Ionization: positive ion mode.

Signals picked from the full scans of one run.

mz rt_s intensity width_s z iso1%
217.866 1073 2.4e1 3 - -
379.784 1073 1.0e1 4 - -
133.934 1074 3.6e1 4 - -
293.861 1074 3.3e1 6 - -
508.719 1074 1.4e1 4 - -
430.740 1074 1.3e1 4 - -
137.994 1075 2.1e1 11 - -
155.976 1075 1.7e1 4 - -
432.820 1075 1.0e1 3 - -
270.892 1075 4.9e1 7 - -
420.794 1075 3.0e1 5 - -
109.023 1075 1.7e1 15 - -
294.871 1076 2.7e1 3 - -
115.966 1076 2.6e1 6 - -
160.964 1076 2.3e1 5 - -
151.960 1076 1.7e1 5 - -
102.014 1076 1.4e1 4 - -
328.896 1076 1.3e1 5 - -
321.902 1076 1.1e1 5 - -
537.710 1076 8.1e0 3 - -
131.974 1077 2.3e1 5 - -
494.821 1077 2.5e1 8 - -
301.897 1077 2.5e1 4 - -
187.968 1077 1.5e1 9 - -
206.435 1077 1.3e1 5 - -
110.521 1078 4.2e1 8 - -
299.903 1078 3.6e1 5 - -
494.813 1078 2.6e1 5 - -
148.470 1078 1.2e1 4 - -
125.472 1078 1.1e1 10 - -
264.887 1078 1.0e1 7 - -
173.005 1078 8.1e0 3 - -
146.982 1078 2.4e1 9 - -
158.007 1079 2.8e1 5 - -
318.800 1079 1.6e1 6 - -
136.463 1079 1.5e1 8 - -
122.968 1079 1.0e1 2 - -
183.994 1079 2.4e1 5 - -
274.865 1079 1.3e1 4 - -
206.440 1079 1.1e1 14 - -
121.959 1079 1.1e1 3 - -
259.889 1080 4.1e1 4 - -
176.978 1080 2.5e1 6 - -
102.017 1080 1.4e1 8 - -
270.896 1080 2.5e1 3 - -
301.888 1080 1.2e1 3 - -
272.902 1080 1.0e1 3 - -
597.662 1081 1.7e1 3 - -
454.790 1081 1.2e1 4 - -
286.899 1081 1.1e1 6 - -
185.928 1081 1.0e1 4 - -
183.990 1081 2.5e1 3 - -
201.004 1081 1.5e1 5 - -
421.811 1081 1.3e1 4 - -
512.830 1082 3.2e1 9 - -
276.901 1082 3.1e1 8 - -
480.717 1082 2.6e1 4 - -
334.801 1082 1.3e1 6 - -
480.729 1082 2.7e1 4 - -
129.960 1082 1.5e1 6 - -
525.730 1082 1.3e1 3 - -
714.600 1082 7.9e0 5 - -
131.972 1083 1.8e1 5 - -
127.457 1083 1.3e1 8 - -
144.986 1083 2.0e1 8 - -
165.987 1083 9.0e0 5 - -
109.967 1083 8.1e0 4 - -
110.523 1084 3.2e1 3 - -
117.940 1084 2.8e1 3 - -
300.903 1084 2.0e1 3 - -
148.476 1084 1.2e1 4 - -
303.893 1084 4.9e1 7 - -
247.877 1084 2.0e1 5 - -
230.895 1084 1.3e1 6 - -
134.477 1084 1.0e1 7 - -
145.933 1085 3.3e1 6 - -
235.882 1085 1.1e1 6 - -
172.956 1085 8.1e0 3 - -
305.906 1085 1.8e1 3 - -
110.520 1086 1.7e1 6 - -
525.714 1086 9.1e0 4 - -
156.977 1086 2.4e1 4 - -
263.871 1087 4.5e1 30 - -
247.874 1087 1.9e1 4 - -
127.459 1087 1.7e1 3 - -
180.996 1087 1.1e1 7 - -
102.014 1087 1.1e1 4 - -
365.801 1087 1.0e1 6 - -
151.957 1087 9.1e0 5 - -
100.014 1087 9.1e0 2 - -
276.904 1088 2.7e1 7 - -
141.001 1088 1.8e1 8 - -
136.465 1088 1.0e1 8 - -
259.896 1088 4.6e1 11 - -
244.873 1088 2.6e1 5 - -
193.933 1088 1.3e1 2 - -
581.640 1088 8.1e0 5 - -
176.981 1088 8.1e0 6 - -
217.868 1089 1.6e1 4 - -
109.027 1089 1.1e1 4 - -
300.885 1089 1.1e1 5 - -
305.900 1089 1.9e1 5 - -
260.893 1089 1.5e1 4 - -
131.975 1090 1.8e1 7 - -
124.965 1090 9.9e0 4 - -
145.939 1091 3.2e1 6 - -
361.797 1091 1.6e1 7 - -
512.839 1091 1.5e1 4 - -
217.873 1091 9.1e0 4 - -
318.798 1091 3.2e1 10 - -
115.971 1092 4.2e1 9 - -
184.982 1092 2.1e1 4 - -
244.877 1092 2.5e1 8 - -
131.933 1093 1.3e1 13 - -
304.901 1094 2.6e1 4 - -
117.966 1094 1.0e1 5 - -
143.966 1095 4.3e1 16 - -
259.891 1095 3.0e1 4 - -
163.948 1095 9.1e0 8 - -
276.900 1095 2.1e1 8 - -
275.897 1096 2.0e1 4 - -
262.864 1096 1.5e1 3 - -
115.971 1096 3.3e1 7 - -
512.824 1096 1.2e1 7 - -
108.964 1097 7.1e0 4 - -
176.977 1097 8.1e0 3 - -
287.891 1098 4.8e1 5 - -
160.971 1098 7.8e0 9 - -
184.985 1098 1.7e1 4 - -
299.900 1098 7.1e0 5 - -
193.929 1099 1.8e1 8 - -
169.975 1099 8.1e0 5 - -
217.869 1100 9.1e0 5 - -
363.800 1100 2.3e1 4 - -
184.988 1101 1.8e1 6 - -
156.971 1101 1.5e1 7 - -
158.012 1101 1.3e1 4 - -
149.952 1101 8.1e0 4 - -
182.990 1102 4.5e1 6 - -
263.866 1104 2.9e1 6 - -
159.971 1104 3.7e1 18 - -
163.948 1104 1.6e1 4 - -
338.853 1104 9.1e0 4 - -
117.942 1105 3.5e1 4 - -
107.956 1105 1.3e1 6 - -
145.934 1106 4.1e1 14 - -
118.950 1106 2.6e1 8 - -
363.794 1106 2.1e1 3 - -
100.932 1106 1.1e1 10 - -
236.942 1106 1.0e1 5 - -
131.981 1106 8.1e0 5 - -
112.961 1106 1.7e1 8 - -
149.955 1106 8.2e0 6 - -
139.973 1108 4.2e1 6 - -
217.866 1108 9.8e0 7 - -
408.794 1109 2.3e1 3 - -
241.892 1109 1.9e1 4 - -
158.010 1109 1.5e1 6 - -
155.000 1109 1.4e1 4 - -
139.026 1109 8.1e0 3 - -
241.887 1109 1.6e1 4 - -
101.965 1110 9.1e0 4 - -
304.903 1110 1.0e1 4 - -
143.964 1111 4.6e1 26 - -
363.792 1112 1.9e1 6 - -
131.932 1112 8.1e0 7 - -
453.782 1113 1.2e1 3 - -
241.889 1114 1.4e1 4 - -
146.941 1114 2.4e1 17 - -
145.934 1115 4.2e1 13 - -
159.976 1115 2.6e1 9 - -
408.793 1115 2.2e1 3 - -
111.037 1116 7.1e0 4 - -
142.965 1116 3.6e1 5 - -
182.983 1116 2.7e1 6 - -
142.968 1117 3.5e1 5 - -
163.944 1117 1.0e1 3 - -
146.945 1118 2.5e1 5 - -
107.954 1119 1.9e1 4 - -
303.893 1119 1.2e1 5 - -
186.961 1119 4.7e1 3 - -
111.033 1120 7.1e0 4 - -
408.790 1120 2.0e1 6 - -
100.933 1120 1.3e1 5 - -
130.008 1120 7.1e0 3 - -
159.972 1121 2.8e1 10 - -
112.955 1121 1.7e1 4 - -
126.960 1121 9.1e0 4 - -
114.969 1122 2.1e1 11 - -
146.941 1123 3.0e1 22 - -
275.893 1123 8.1e0 6 - -
139.972 1124 2.9e1 11 - -
117.938 1125 3.2e1 4 - -
137.970 1125 8.1e0 4 - -
184.994 1125 1.1e1 4 - -
193.926 1126 8.1e0 4 - -
186.961 1127 3.6e1 14 - -
143.967 1128 3.2e1 5 - -
100.937 1129 2.0e1 11 - -
145.934 1130 4.0e1 4 - -
111.968 1130 8.8e0 6 - -
143.964 1130 3.8e1 10 - -
163.942 1131 1.4e1 6 - -
130.970 1132 4.8e1 12 1 9
184.987 1132 9.7e0 3 - -
263.872 1132 1.7e1 9 - -
159.970 1134 1.4e1 7 - -
217.871 1134 7.1e0 4 - -
246.869 1134 1.9e1 15 - -
263.877 1134 1.9e1 6 - -
408.789 1134 1.9e1 11 - -
235.872 1134 7.6e0 7 - -
112.959 1135 8.5e0 10 - -
100.934 1136 2.1e1 7 - -
140.999 1136 8.1e0 4 - -
114.969 1137 1.2e1 12 - -
145.937 1138 4.4e1 7 - -
142.962 1138 2.3e1 3 - -
163.943 1138 1.6e1 4 - -
143.963 1142 2.8e1 5 - -
163.945 1142 2.0e1 8 - -
159.967 1142 1.8e1 7 - -
117.939 1142 4.2e1 23 - -
186.962 1142 3.5e1 7 - -
408.802 1143 1.2e1 3 - -
107.953 1145 2.3e1 22 - -
262.862 1145 7.1e0 5 - -
241.890 1145 9.1e0 4 - -
195.921 1147 1.2e1 4 - -
101.965 1149 1.0e1 7 - -
107.952 1150 2.8e1 2 - -
143.962 1151 3.0e1 11 - -
128.954 1151 3.8e1 11 - -
145.933 1152 3.7e1 4 - -
111.034 1152 7.1e0 6 - -
142.965 1154 2.3e1 5 - -
258.891 1154 2.4e1 7 - -
116.952 1154 8.0e0 3 - -
195.913 1156 1.0e1 7 - -
246.871 1156 9.7e0 8 - -
140.998 1156 9.4e0 10 - -
130.972 1157 3.4e1 11 - -
153.956 1157 8.1e0 3 - -
114.971 1158 1.8e1 3 - -
159.972 1159 1.7e1 4 - -
145.936 1159 4.3e1 11 - -
241.893 1159 1.1e1 5 - -
262.862 1159 1.1e1 4 - -
100.937 1161 1.8e1 6 - -
158.010 1161 1.2e1 3 - -
114.960 1161 9.1e0 5 - -
163.946 1162 1.7e1 4 - -
159.976 1164 1.0e1 4 - -
145.938 1164 3.9e1 7 - -
114.969 1164 1.5e1 4 - -
262.863 1164 8.1e0 4 - -
141.002 1165 8.3e0 4 - -
184.988 1165 8.1e0 4 - -
